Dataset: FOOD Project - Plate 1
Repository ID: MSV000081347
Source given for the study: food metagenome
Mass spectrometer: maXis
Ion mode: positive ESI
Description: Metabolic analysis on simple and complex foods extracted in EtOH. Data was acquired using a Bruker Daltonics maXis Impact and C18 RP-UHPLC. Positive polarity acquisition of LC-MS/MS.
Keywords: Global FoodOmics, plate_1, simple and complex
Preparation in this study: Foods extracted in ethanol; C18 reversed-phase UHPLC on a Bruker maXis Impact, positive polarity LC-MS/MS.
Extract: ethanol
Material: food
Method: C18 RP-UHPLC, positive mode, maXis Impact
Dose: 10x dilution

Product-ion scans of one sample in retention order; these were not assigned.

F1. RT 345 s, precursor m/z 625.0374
540.0060; 10 | 622.0291; 100 | 623.0319; 17

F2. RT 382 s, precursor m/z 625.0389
477.9883; 4 | 540.0058; 10 | 622.0290; 100 | 623.0320; 18

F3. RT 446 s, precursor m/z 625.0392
540.0062; 10 | 622.0287; 100 | 623.0318; 18

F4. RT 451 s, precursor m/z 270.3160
85.1006; 11 | 270.3162; 100

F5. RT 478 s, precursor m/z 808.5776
146.9820; 9 | 184.0735; 100 | 625.5175; 6 | 749.5135; 7 | 808.5857; 12

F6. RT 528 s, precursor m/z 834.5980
146.9815; 14 | 184.0736; 100 | 185.0767; 6 | 577.5232; 6 | 651.5343; 13 | 652.5407; 5 | 775.5245; 13 | 776.5338; 6 | 834.6017; 19

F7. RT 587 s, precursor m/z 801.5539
184.0733; 100 | 185.0773; 8 | 478.3322; 14 | 502.3283; 19 | 503.3383; 8 | 504.3448; 20 | 505.3542; 8 | 506.3615; 14 | 575.5029; 8 | 745.4766; 8

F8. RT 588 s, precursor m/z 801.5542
146.9824; 6 | 184.0735; 100 | 478.3325; 14 | 502.3280; 16 | 503.3369; 6 | 504.3408; 18 | 506.3592; 7 | 605.5550; 9 | 621.4812; 8 | 745.4798; 6

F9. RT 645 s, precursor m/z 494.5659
492.5182; 3 | 494.5652; 100

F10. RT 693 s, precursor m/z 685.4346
495.2713; 3 | 685.4363; 100

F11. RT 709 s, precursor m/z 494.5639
494.4681; 4 | 494.5640; 100

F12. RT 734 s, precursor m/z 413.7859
125.0010; 11 | 163.0126; 12 | 184.0739; 13 | 321.2090; 13 | 339.2208; 100 | 340.2242; 16 | 341.2367; 16 | 357.2310; 39 | 358.2318; 10 | 359.2483; 28

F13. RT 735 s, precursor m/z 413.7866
86.0964; 11 | 124.9993; 15 | 163.0149; 28 | 321.2087; 17 | 339.2192; 100 | 340.2257; 23 | 341.2333; 12 | 357.2321; 46 | 358.2337; 10 | 359.2470; 25
